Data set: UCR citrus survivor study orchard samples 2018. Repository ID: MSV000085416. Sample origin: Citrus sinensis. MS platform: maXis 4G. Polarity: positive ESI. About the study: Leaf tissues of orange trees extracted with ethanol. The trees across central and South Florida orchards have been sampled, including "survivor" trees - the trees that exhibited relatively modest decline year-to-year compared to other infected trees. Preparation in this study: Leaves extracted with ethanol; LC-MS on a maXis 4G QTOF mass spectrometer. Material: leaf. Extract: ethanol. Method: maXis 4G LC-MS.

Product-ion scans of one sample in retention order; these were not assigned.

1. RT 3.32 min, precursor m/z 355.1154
127.0320   0.050
134.0589   0.046
179.0738   0.057
189.0549   0.116
211.0582   0.052
229.0836   0.060
230.0968   0.072
267.0570   0.110
282.0745   0.677
288.0832   0.072
307.0885   0.169
325.1027   0.085
340.1196   0.096
355.1145   1.000

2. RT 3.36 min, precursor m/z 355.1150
134.0604   0.083
137.0596   0.064
147.0450   0.134
157.1028   0.057
162.0507   0.090
170.0291   0.065
213.0908   0.061
229.0890   0.051
278.2177   0.064
282.0778   0.115
307.0953   0.123
335.1197   0.056
353.1070   0.073
355.1157   1.000

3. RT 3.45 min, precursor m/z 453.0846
147.0430   0.037
175.0389   0.196
176.0454   0.021
187.0364   0.081
187.0769   0.022
203.0702   1.000
204.0733   0.087
229.0840   0.076
245.0811   0.210
246.0828   0.055
273.0602   0.042
288.0868   0.078
289.0909   0.044

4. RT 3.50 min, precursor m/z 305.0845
131.0490   0.153
159.0422   0.055
173.0558   0.063
175.0387   0.105
187.0410   0.077
189.0551   0.459
197.0527   0.046
201.0569   0.058
203.0652   0.049
243.1030   1.000
244.1055   0.135
253.0853   0.072
287.0748   0.105
305.0830   0.062

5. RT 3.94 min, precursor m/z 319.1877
189.0537   0.202
201.0561   0.129
203.0647   0.179
204.0721   0.131
229.0727   0.148
246.0355   0.135
259.1660   0.279
260.1008   0.141
281.0803   0.292
288.0481   0.198
300.0811   0.159
302.1403   0.129
303.0739   0.421
319.1894   1.000

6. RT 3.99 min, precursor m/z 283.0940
177.0559   0.010
180.0815   0.016
181.0889   0.045
183.1036   0.013
189.0539   0.017
196.1121   0.228
197.1187   0.024
210.1285   0.023
224.1059   0.014
226.1237   0.014
248.1454   0.013
253.0809   0.023
266.1548   0.026
283.0949   1.000

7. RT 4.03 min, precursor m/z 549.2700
173.0630   0.220
189.0529   0.436
205.0514   0.246
224.1092   0.218
257.0854   0.334
283.0910   0.423
284.0977   0.259
451.2206   0.338
453.2322   0.340
469.2253   0.239
471.2426   1.000
472.2385   0.310
487.2311   0.224
549.2764   0.284

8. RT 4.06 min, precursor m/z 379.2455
125.0549   0.034
135.1254   0.026
141.0506   0.050
191.0409   0.027
193.0476   0.038
215.0337   0.048
257.0835   0.028
275.1640   0.034
277.1792   0.463
278.1832   0.133
313.1398   0.090
359.1505   0.036
377.2283   0.063
379.2477   1.000

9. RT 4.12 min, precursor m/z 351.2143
126.0266   0.021
127.0365   0.020
143.0915   0.025
177.0159   0.020
183.0792   0.020
191.1440   0.025
201.1261   0.019
207.1104   0.020
222.1509   0.029
332.0736   0.024
333.2014   0.019
349.1437   0.287
349.1942   0.049
351.2163   1.000

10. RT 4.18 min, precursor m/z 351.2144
130.0284   0.034
132.0409   0.048
204.0747   0.027
219.0906   0.024
231.0927   0.030
232.1010   0.050
247.0856   0.076
275.0847   0.035
277.1381   0.030
306.1248   0.132
313.1117   0.029
349.1427   0.130
349.1966   0.102
351.2156   1.000

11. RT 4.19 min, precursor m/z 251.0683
91.0545   0.122
105.0297   0.132
113.0958   0.125
117.0896   0.129
133.1005   0.151
144.0476   0.113
153.0530   0.116
166.0502   0.113
176.1089   0.116
186.0433   0.138
187.1572   0.119
209.1540   0.151
215.0720   0.119
251.0717   1.000

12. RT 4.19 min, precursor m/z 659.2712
161.0999   0.110
183.0791   0.158
242.0786   1.000
243.0594   0.118
243.0859   0.110
273.0655   0.190
288.0868   0.521
297.0735   0.123
340.1082   0.134
437.1985   0.141
552.1094   0.121
567.1424   0.128
599.2337   0.157
657.2515   0.598

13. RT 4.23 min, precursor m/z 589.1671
147.0430   0.178
161.1314   0.409
183.0736   0.187
207.0682   0.250
219.1723   0.217
227.0315   0.285
241.0482   1.000
242.0594   0.180
267.0612   0.374
284.0626   0.666
299.0823   0.185
340.2524   0.282
559.1600   0.205
589.1686   0.813

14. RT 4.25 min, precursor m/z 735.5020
189.0552   0.124
213.0930   0.057
217.0944   0.055
242.0800   0.067
265.0815   0.173
277.1737   0.122
278.1809   0.057
293.1425   0.068
327.1185   0.096
377.2258   0.085
379.2467   1.000
380.2487   0.212
433.1283   0.131
733.2592   0.066

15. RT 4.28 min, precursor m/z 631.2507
185.0953   0.026
205.0494   0.043
207.0613   0.026
267.0657   0.028
273.0575   0.045
281.0785   0.032
283.0930   0.038
288.0913   0.038
327.1205   1.000
328.1237   0.166
339.0719   0.073
340.0730   0.026
354.0937   0.620
355.0961   0.124

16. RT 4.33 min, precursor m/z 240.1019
77.0389   0.023
91.0535   0.030
105.0329   1.000
106.0366   0.056
118.0649   0.178
119.0680   0.023
122.0602   0.111
131.0483   0.028
240.1034   0.575

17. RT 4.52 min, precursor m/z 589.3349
120.0788   0.241
171.1129   0.369
245.0820   0.371
261.1106   0.266
309.2025   0.702
310.2084   0.338
327.1682   0.279
345.2418   0.375
349.1437   0.851
349.1998   0.267
561.3356   0.225
571.3246   1.000
572.3256   0.210
589.3412   0.743

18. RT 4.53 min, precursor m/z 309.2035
105.0312   0.010
147.0415   0.008
189.0939   0.008
195.0923   0.013
198.0706   0.009
251.0700   0.014
267.0636   0.401
268.0648   0.087
285.0776   0.070
286.0709   0.019
291.1931   0.015
309.2036   1.000

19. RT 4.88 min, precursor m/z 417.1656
111.0427   0.020
134.0594   1.000
135.0645   0.152
151.0720   0.021
189.0566   0.083
222.0733   0.024
243.0999   0.021
255.0883   0.024
302.1013   0.021
417.1689   0.180

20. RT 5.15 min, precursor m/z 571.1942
175.0370   0.031
189.0543   0.043
205.0537   0.032
261.1811   0.029
267.0697   0.038
300.1349   0.035
330.1577   0.183
331.1614   0.044
333.2042   0.036
339.1218   0.034
553.1853   0.053
554.1913   0.036
568.2325   0.029
571.1962   1.000

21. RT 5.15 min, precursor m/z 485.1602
189.0533   0.847
203.0745   0.283
213.0547   0.495
229.0860   0.350
259.0960   0.458
259.1682   0.246
283.0957   1.000
284.0998   0.248
325.1786   0.555
405.2091   0.327
423.2213   0.342
467.1475   0.264
482.1458   0.302
485.1629   0.527

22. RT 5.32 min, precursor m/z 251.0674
105.0341   0.010
134.0584   0.016
152.0727   0.011
251.0684   1.000

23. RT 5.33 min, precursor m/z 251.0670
105.0308   0.005
134.0588   0.034
251.0677   1.000

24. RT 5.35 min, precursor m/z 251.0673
134.0634   0.006
251.0681   1.000

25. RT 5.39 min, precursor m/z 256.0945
144.0848   0.117
173.0606   0.098
189.0530   0.310
201.0554   0.167
202.0265   0.101
202.0871   0.147
205.0490   0.220
213.0541   0.150
217.0536   0.160
227.0717   0.379
229.0506   1.000
229.0848   0.110
244.0733   0.134
256.0947   0.292

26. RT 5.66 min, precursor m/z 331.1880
201.0550   0.036
229.0486   0.036
245.0841   0.047
257.0806   0.070
269.0803   0.052
271.0950   0.104
272.1012   0.044
281.0789   0.078
285.1094   0.040
299.1274   0.261
300.1348   0.044
311.1282   0.071
329.1389   0.806
331.1880   1.000

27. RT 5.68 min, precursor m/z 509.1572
227.0321   0.045
229.0860   0.029
251.0676   0.388
252.0712   0.037
259.0968   0.057
266.1555   0.021
269.0790   0.046
281.0784   1.000
282.0826   0.135
283.0882   0.021
299.0887   0.191
300.0959   0.031
401.1206   0.033
509.1546   0.099

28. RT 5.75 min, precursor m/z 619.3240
203.0692   0.159
245.0811   0.070
259.1667   0.072
281.0770   0.119
282.0843   0.025
323.1453   0.050
333.2039   0.136
334.2068   0.046
335.2168   0.038
361.2350   1.000
362.2387   0.272
363.2414   0.036
365.1376   0.032
616.1833   0.042

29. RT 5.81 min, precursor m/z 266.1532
142.0639   0.171
167.0713   0.289
180.0812   0.420
181.0869   1.000
183.0966   0.158
184.1093   0.129
196.1104   0.433
198.1241   0.146
210.0927   0.131
219.0725   0.175
224.1057   0.380
226.1268   0.169
257.0642   0.175
266.1560   0.589

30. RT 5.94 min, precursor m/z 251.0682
85.0630   0.041
108.0916   0.039
119.0567   0.039
123.0539   0.047
134.0585   0.038
145.1047   0.034
151.0888   0.087
153.0539   0.164
159.1269   0.036
177.0513   0.044
195.0658   0.583
196.0699   0.134
205.1329   0.039
251.0700   1.000

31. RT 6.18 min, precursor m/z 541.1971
105.0332   0.288
254.1185   0.392
265.0834   0.313
280.1311   0.584
280.2645   1.000
281.0787   0.874
281.1356   0.143
281.2671   0.175
282.0818   0.128
297.1120   0.365
298.2746   0.438
299.0904   0.146
299.2787   0.127
541.1954   0.251

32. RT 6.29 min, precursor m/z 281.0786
177.0424   0.054
193.0916   0.052
203.1805   0.063
205.1137   0.064
211.0777   0.086
221.1317   0.051
222.0831   0.052
229.0935   0.064
239.1302   0.079
243.0487   0.069
258.0846   0.074
264.1372   0.078
275.1139   0.055
281.0759   1.000

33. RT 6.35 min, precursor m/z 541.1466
203.0335   0.181
225.0515   0.157
227.0308   0.202
240.0395   0.943
241.0433   0.130
254.0556   0.409
267.0630   1.000
268.0680   0.194
281.0777   0.457
315.1602   0.241
469.1247   0.199
483.1050   0.293
539.1688   0.325
541.1451   0.419

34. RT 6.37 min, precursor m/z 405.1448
243.1006   0.035
289.0898   0.045
309.0859   0.053
321.0860   0.035
334.0960   0.032
335.0649   0.035
347.1014   0.081
350.0864   0.024
375.0970   0.050
377.1501   0.171
378.1519   0.038
392.1318   0.107
393.1262   0.030
405.1446   1.000

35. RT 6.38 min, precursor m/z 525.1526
105.0337   0.212
181.0880   0.164
196.1108   0.177
236.1437   0.213
254.1180   0.380
265.0834   0.515
267.0615   0.152
281.0793   1.000
282.0809   0.164
282.1502   0.449
283.1523   0.146
299.0890   0.198
523.1746   0.250
525.1527   0.479

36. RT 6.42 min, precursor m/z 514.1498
184.0725   0.129
189.0531   0.032
229.0864   0.041
243.0531   0.043
244.0598   0.058
258.0749   0.254
259.0953   0.154
272.0896   0.039
286.0701   0.309
287.0757   0.085
511.1613   0.051
512.1373   0.063
512.3388   0.042
514.1509   1.000

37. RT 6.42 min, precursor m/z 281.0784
109.0632   0.160
134.0594   0.835
135.0438   0.141
176.0684   0.110
181.0919   0.140
203.1785   0.101
206.0947   0.106
210.0915   0.128
210.1294   0.104
213.0515   0.122
221.1242   0.141
242.1188   0.153
266.1249   0.126
281.0800   1.000

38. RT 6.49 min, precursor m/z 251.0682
83.0852   0.101
85.0637   0.108
95.0873   0.154
109.1014   0.123
121.1024   0.233
137.0550   0.106
151.1104   0.127
161.1336   0.132
179.1445   0.222
193.1958   0.095
235.2052   0.200
236.2057   0.110
249.1098   0.183
251.0686   1.000

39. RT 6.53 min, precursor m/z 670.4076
121.1007   0.039
125.0573   0.055
159.1160   0.040
161.1326   0.093
259.1666   0.350
260.1700   0.054
332.1624   0.218
333.1660   0.061
346.1062   0.027
356.1401   0.031
361.2354   1.000
362.2386   0.254
363.2428   0.045
366.1671   0.057

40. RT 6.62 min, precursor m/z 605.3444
81.0313   0.034
121.1003   0.038
125.0578   0.059
159.1172   0.026
161.1318   0.116
259.1674   0.359
260.1694   0.069
264.1223   0.026
269.2085   0.129
270.2129   0.023
361.2346   1.000
362.2378   0.220
363.2418   0.032
567.3287   0.035

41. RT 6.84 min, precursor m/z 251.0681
81.0716   0.025
83.0865   0.047
97.1036   0.030
105.0315   0.116
109.0986   0.034
154.9423   0.035
166.0436   0.027
175.1475   0.022
195.0375   0.042
206.1975   0.020
220.1162   0.018
229.9747   0.027
233.1537   0.030
251.0667   1.000

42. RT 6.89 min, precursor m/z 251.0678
77.0362   0.083
95.0838   0.068
105.0320   0.113
113.0629   0.030
121.0627   0.037
135.0426   0.036
157.1043   0.041
169.0945   0.048
179.0907   0.051
209.0697   0.033
216.0982   0.047
232.0541   0.034
237.0863   0.036
251.0691   1.000

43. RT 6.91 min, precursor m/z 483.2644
158.0599   0.101
181.0881   0.058
182.0956   0.051
189.0538   0.067
196.1122   0.091
200.1068   1.000
201.1101   0.163
244.0597   0.092
259.0974   0.049
266.1558   0.058
272.0545   0.110
395.2111   0.035
467.3562   0.033
483.2637   0.044

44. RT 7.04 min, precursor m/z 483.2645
158.0600   0.071
181.0878   0.069
189.0538   0.099
196.1114   0.106
200.1069   1.000
201.1102   0.153
203.0690   0.062
244.0605   0.070
259.0965   0.091
272.0555   0.086
273.1000   0.070
467.3587   0.075
481.2004   0.325
483.2623   0.110

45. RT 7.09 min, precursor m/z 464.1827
222.0881   0.196
223.0924   0.023
265.0831   1.000
266.0856   0.186
464.1835   0.706

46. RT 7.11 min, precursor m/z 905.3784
189.0551   0.023
200.1077   0.060
222.0901   0.128
265.0842   0.812
266.0863   0.141
367.1512   0.020
464.1848   1.000
465.1887   0.253
466.1903   0.049
493.1617   0.035
494.1659   0.028

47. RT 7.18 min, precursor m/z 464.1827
121.0288   0.024
187.0354   0.027
200.1078   0.026
222.0891   0.201
223.0922   0.034
241.0902   0.021
245.0793   0.032
252.0535   0.025
265.0836   0.977
266.0870   0.143
267.0872   0.025
288.0872   0.039
464.1824   1.000

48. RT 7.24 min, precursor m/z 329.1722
81.0312   0.169
109.0251   0.081
154.0734   0.090
169.0969   0.880
239.0703   0.232
241.0480   0.121
243.1737   0.153
255.0626   0.093
271.0986   0.082
285.1128   0.105
297.1137   0.147
327.1588   0.465
327.2530   0.167
329.1732   1.000

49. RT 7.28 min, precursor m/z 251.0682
105.0285   0.115
107.0893   0.079
113.0619   0.093
113.0947   0.107
152.0649   0.110
186.0247   0.107
195.0671   0.288
196.1130   0.148
207.2170   0.107
220.0567   0.079
233.2203   0.079
235.1773   0.090
235.2014   0.101
251.0645   1.000

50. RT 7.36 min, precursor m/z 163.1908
79.0748   0.035
81.0910   0.237
83.1063   0.021
91.0796   0.021
93.0934   0.040
95.1100   0.071
107.1130   0.596
108.1176   0.032
121.1332   0.043
135.1505   0.032
163.1910   1.000

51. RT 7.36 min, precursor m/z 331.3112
81.0520   1.000
81.0905   0.056
95.1091   0.061
107.1128   0.136
111.0708   0.806
127.0403   0.062
133.1336   0.061
147.1560   0.085
163.1906   0.203
243.2361   0.996
244.2397   0.223
261.2461   0.080
273.1451   0.068
331.3127   0.418

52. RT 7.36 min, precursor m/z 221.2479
81.0911   0.200
95.1103   0.195
107.1126   0.131
109.1295   0.166
119.1159   0.222
121.1326   0.145
123.1496   0.177
133.1376   0.192
135.1511   0.220
147.1549   0.294
161.1751   0.188
163.1904   0.149
203.2326   1.000
221.2486   0.802

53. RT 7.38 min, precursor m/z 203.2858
81.1121   0.463
93.1174   0.277
95.1340   0.617
105.1249   0.307
107.1409   0.354
119.1478   0.588
120.1513   0.118
121.1642   0.635
133.1702   0.555
134.1751   0.137
145.1784   0.105
147.1946   1.000
161.1836   0.091
187.1626   0.111

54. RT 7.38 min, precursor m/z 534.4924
131.1171   0.097
177.1478   0.316
189.1533   1.000
190.1577   0.163
203.1384   0.144
203.1760   0.140
229.2048   0.090
255.2335   0.088
257.2522   0.338
267.2036   0.161
281.2639   0.396
299.2864   0.209
483.4303   0.119
534.4919   0.101

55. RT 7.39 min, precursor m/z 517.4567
131.1167   0.226
177.1491   0.322
189.1534   1.000
203.1414   0.511
203.1776   0.138
229.2063   0.246
255.2353   0.229
257.2512   0.467
259.2324   0.136
281.2639   0.615
282.2676   0.147
299.2879   0.167
483.4343   0.199
514.4197   0.119

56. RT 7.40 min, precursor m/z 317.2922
81.0923   0.017
123.0756   0.046
135.0788   0.041
179.0814   0.753
180.0844   0.099
181.0874   0.021
191.0822   0.021
317.2928   1.000

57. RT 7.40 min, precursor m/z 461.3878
81.0910   0.048
93.0945   0.030
95.1101   0.050
127.0487   0.047
135.1522   0.029
166.0933   0.038
183.0896   0.091
201.1060   0.070
261.2909   0.048
335.3473   1.000
336.3510   0.222
337.3551   0.044
459.3353   0.111
459.4517   0.075

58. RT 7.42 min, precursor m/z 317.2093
81.0711   0.047
123.0435   0.034
135.0452   0.024
163.0785   0.030
179.0336   0.634
180.0373   0.113
229.0486   0.025
231.1183   0.027
241.1456   0.036
259.1013   0.048
286.0698   0.074
287.1600   0.032
315.1107   0.029
317.2100   1.000

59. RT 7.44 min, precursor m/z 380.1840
120.0439   0.295
134.0597   0.131
176.0422   0.236
196.0690   0.147
204.0997   0.186
226.0827   0.265
227.0682   0.163
229.0864   0.147
245.0803   0.367
246.0836   0.232
256.1317   0.767
257.1336   0.176
313.1464   0.504
380.1853   1.000

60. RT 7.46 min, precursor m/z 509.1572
189.0516   0.041
236.1423   0.074
245.0818   0.110
251.0670   0.125
264.1367   0.302
265.0812   0.120
265.1432   0.101
281.0800   0.464
282.0821   0.068
299.0892   0.064
321.1113   0.057
507.1837   0.121
507.2504   0.199
509.1567   1.000

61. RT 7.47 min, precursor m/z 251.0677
81.0688   0.102
105.0300   0.112
107.0835   0.109
136.9313   0.166
154.9417   0.161
161.1276   0.097
192.9552   0.112
193.0813   0.131
195.0645   0.140
195.1021   0.285
197.1306   0.102
210.1311   0.097
222.1337   0.104
251.0696   1.000

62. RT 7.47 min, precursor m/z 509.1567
184.0727   0.052
203.0716   0.049
229.0867   0.047
251.0697   0.095
257.0802   0.070
264.1367   0.145
265.0818   0.061
266.1543   0.061
267.0638   0.042
281.0818   0.228
321.1102   0.081
507.1802   0.049
507.2537   0.117
509.1566   1.000

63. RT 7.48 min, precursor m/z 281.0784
107.0866   0.171
131.0609   0.092
165.0736   0.092
167.0732   0.097
168.0788   0.133
169.0842   0.169
173.0512   0.086
234.1267   0.144
241.0105   0.092
243.1019   0.092
243.1380   0.092
259.0912   0.128
277.0604   0.088
281.0756   1.000

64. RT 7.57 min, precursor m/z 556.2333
214.0504   0.043
228.0647   0.041
256.0599   0.417
257.0651   0.083
272.0524   0.054
284.0556   0.300
285.0569   0.054
312.1223   0.180
313.1263   0.047
330.0956   0.044
340.1175   0.310
341.1216   0.062
500.1662   0.050
556.2332   1.000

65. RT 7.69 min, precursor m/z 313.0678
174.9951   0.046
181.0232   0.041
183.0346   0.036
201.0098   0.031
202.9851   0.034
214.9847   0.078
215.0160   0.055
257.0192   0.319
258.0202   0.041
259.0330   0.049
270.0590   0.040
271.0292   0.134
311.1795   0.052
313.0678   1.000

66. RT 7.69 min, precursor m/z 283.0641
131.0166   0.248
133.0306   0.028
159.0029   0.085
177.0083   0.042
189.0086   1.000
190.0126   0.059
210.0182   0.062
225.0390   0.027
262.0124   0.441
263.0155   0.032
271.0149   0.633
272.0211   0.062
280.0173   0.113
283.0646   0.307

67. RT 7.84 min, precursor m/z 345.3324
81.0523   0.674
81.0913   0.056
95.1099   0.047
107.1140   0.075
125.0905   0.768
143.1069   0.063
147.1565   0.056
163.1918   0.098
183.1495   0.049
203.2337   0.071
243.2366   1.000
244.2418   0.159
261.2538   0.074
345.3333   0.362

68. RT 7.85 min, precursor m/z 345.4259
81.0744   0.672
81.1131   0.060
93.1201   0.027
107.1427   0.050
119.1486   0.034
125.1246   0.781
133.1720   0.030
143.1447   0.096
147.1944   0.058
183.1978   0.060
243.3032   1.000
244.3081   0.135
261.3231   0.065
345.4258   0.493

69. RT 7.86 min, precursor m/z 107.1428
77.0824   0.014
79.0963   0.260
80.1008   0.027
91.1034   0.107
92.1115   0.022
105.1249   0.056
107.1428   1.000

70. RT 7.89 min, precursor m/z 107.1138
79.0749   0.325
80.0803   0.023
91.0784   0.161
92.0850   0.023
95.0747   0.012
105.0971   0.076
107.1141   1.000

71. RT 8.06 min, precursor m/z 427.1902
81.0696   0.116
121.0272   0.082
157.0631   0.097
173.0948   0.234
175.0389   0.635
176.0425   0.088
199.0380   0.133
199.1129   0.277
201.0541   0.086
213.0550   0.146
267.1014   0.895
268.1035   0.130
343.1194   0.134
427.1898   1.000

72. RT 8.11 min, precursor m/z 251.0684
107.0834   0.111
109.0992   0.111
137.1026   0.161
151.0712   0.111
166.0718   0.106
172.9561   0.111
190.0433   0.119
193.0943   0.183
219.1043   0.131
220.1121   0.114
233.9621   0.117
234.1253   0.161
241.0866   0.106
251.0688   1.000

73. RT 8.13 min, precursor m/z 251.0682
121.0979   0.075
169.0904   0.077
190.0445   0.087
194.1167   0.069
195.0464   0.069
195.0667   0.053
210.9720   0.055
218.1021   0.073
220.0964   0.053
221.1383   0.083
233.1550   0.065
233.2261   0.073
234.1273   0.049
251.0693   1.000

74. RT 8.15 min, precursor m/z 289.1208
219.0913   0.351
229.0847   0.243
230.0885   0.066
232.0999   0.231
233.1019   0.086
245.0842   0.056
247.0872   0.317
248.0939   1.000
249.0967   0.175
251.0710   0.080
266.0687   0.131
273.0626   0.065
275.0749   0.127
289.1187   0.670

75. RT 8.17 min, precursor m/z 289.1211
132.0432   0.161
219.0927   0.260
229.0860   0.515
232.0979   0.239
247.0851   0.443
248.0956   0.750
249.0982   0.271
251.0689   0.411
257.0663   0.176
266.0704   0.472
269.0860   0.138
273.0481   0.157
275.0708   0.458
289.1216   1.000

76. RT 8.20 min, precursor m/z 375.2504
107.0514   0.058
121.0263   0.571
153.0351   0.051
177.1290   0.051
202.0204   0.061
244.1053   0.058
247.1011   0.058
319.1449   0.061
354.1172   0.078
364.1360   0.062
367.6736   0.074
372.2870   0.054
373.2383   0.094
375.2529   1.000

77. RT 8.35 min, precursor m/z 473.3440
148.9959   0.024
159.0431   0.040
175.0370   0.060
187.0379   0.040
189.0548   0.151
190.0585   0.043
228.1027   0.027
229.0872   0.101
230.0905   0.050
243.0996   0.109
245.1158   0.068
403.1319   0.033
471.2070   0.032
473.3439   1.000

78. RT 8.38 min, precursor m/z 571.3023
125.0560   0.071
203.0692   0.061
231.0636   0.118
233.0816   0.111
243.1732   0.074
287.1281   0.166
310.1080   0.103
329.1383   0.163
338.1012   0.119
345.2401   1.000
346.2428   0.174
351.1209   0.688
352.1252   0.152
571.3047   0.256

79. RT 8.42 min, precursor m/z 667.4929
125.0566   0.029
203.1789   0.027
243.1732   0.057
254.1170   0.052
273.0612   0.029
288.0872   0.108
327.2272   0.032
338.1003   0.028
345.2414   1.000
346.2441   0.186
347.2446   0.030
351.2514   0.078
352.2544   0.075
648.3351   0.029

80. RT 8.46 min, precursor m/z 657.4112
81.0302   0.143
125.0563   0.132
147.1168   0.028
161.1322   0.027
177.0863   0.028
243.1744   0.266
335.1619   0.318
336.1706   0.040
343.2220   0.288
344.2283   0.050
345.2390   1.000
346.2437   0.322
349.1383   0.093
655.3339   0.040

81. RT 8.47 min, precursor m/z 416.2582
105.0330   1.000
106.0334   0.035
121.0643   0.063
133.0999   0.029
151.0736   0.196
152.0758   0.031
159.1146   0.037
163.1489   0.032
189.0487   0.029
254.1173   0.597
255.1214   0.183
295.2042   0.116
359.1646   0.042
416.2609   0.519

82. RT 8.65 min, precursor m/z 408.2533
86.0234   0.041
107.0476   0.032
121.0281   1.000
122.0299   0.033
137.0240   0.036
164.0706   0.096
180.0659   0.365
181.0677   0.039
182.0432   0.052
187.0760   0.049
246.1126   0.170
248.1295   0.062
342.2104   0.052
408.2534   0.361

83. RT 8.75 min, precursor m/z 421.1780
98.9616   0.091
154.9756   0.231
159.0815   0.096
183.0000   0.660
189.0131   0.128
295.9916   0.118
336.0115   0.165
366.0546   1.000
367.0527   0.264
387.1720   0.152
400.0900   0.214
409.0938   0.964
410.0970   0.155
418.0968   0.214

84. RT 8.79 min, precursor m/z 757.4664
229.0827   0.034
267.0775   0.041
377.2648   0.453
378.2739   0.137
379.2048   0.034
379.2613   0.386
380.2701   0.102
381.2053   0.364
382.2063   0.085
403.1886   1.000
404.1908   0.136
405.1892   0.064
501.2953   0.059
712.2555   0.034

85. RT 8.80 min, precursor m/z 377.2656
171.0818   0.215
200.1197   0.265
241.0860   0.589
243.1013   0.185
255.0999   0.270
257.0797   0.422
269.0800   0.270
269.1175   0.206
283.0986   0.420
313.1451   0.983
325.1421   1.000
339.1601   0.808
353.2039   0.252
377.2627   0.794

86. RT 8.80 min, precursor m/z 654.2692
166.0504   0.108
203.0693   0.113
217.1203   0.101
229.0869   0.101
267.0614   0.115
310.1050   0.177
338.1056   0.155
345.2442   0.101
424.3303   0.109
493.8203   0.643
494.3201   0.364
494.8241   0.186
570.2170   0.115
654.2704   1.000

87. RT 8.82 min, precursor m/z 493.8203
181.0894   0.087
193.0862   0.030
196.1108   0.046
208.1140   0.042
220.1132   0.111
234.1263   0.175
235.1369   0.094
249.1600   0.035
250.1587   0.474
251.1642   0.093
252.1745   0.292
265.0840   0.120
366.7393   0.036
493.8198   1.000

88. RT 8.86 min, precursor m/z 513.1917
175.0384   0.043
199.0733   0.027
225.0537   0.067
226.0632   0.037
227.0702   0.184
245.0817   0.159
246.0821   0.027
251.0713   0.030
259.0426   0.275
260.0479   0.033
411.1233   0.232
412.1291   0.045
510.3221   0.041
513.1919   1.000

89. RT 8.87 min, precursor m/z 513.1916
175.0394   0.039
225.0548   0.066
226.0628   0.044
227.0708   0.173
228.0739   0.046
245.0804   0.160
259.0424   0.298
411.1233   0.342
412.1287   0.101
413.1266   0.036
510.2764   0.036
510.3251   0.072
511.3254   0.038
513.1906   1.000

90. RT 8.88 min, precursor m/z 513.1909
85.0649   0.023
169.1214   0.039
227.0699   0.093
228.0734   0.028
245.0792   0.087
251.0668   0.025
259.0414   0.155
260.0441   0.035
411.1257   0.184
412.1276   0.052
510.2712   0.032
510.3214   0.125
511.3222   0.061
513.1923   1.000

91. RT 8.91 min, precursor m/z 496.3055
85.0638   0.407
121.0274   0.120
166.0499   0.186
169.1220   0.620
170.1275   0.130
196.1132   0.160
251.1596   0.140
252.1754   0.525
253.1771   0.137
255.0638   0.185
273.0756   0.124
311.1306   0.103
329.1381   0.107
496.3059   1.000
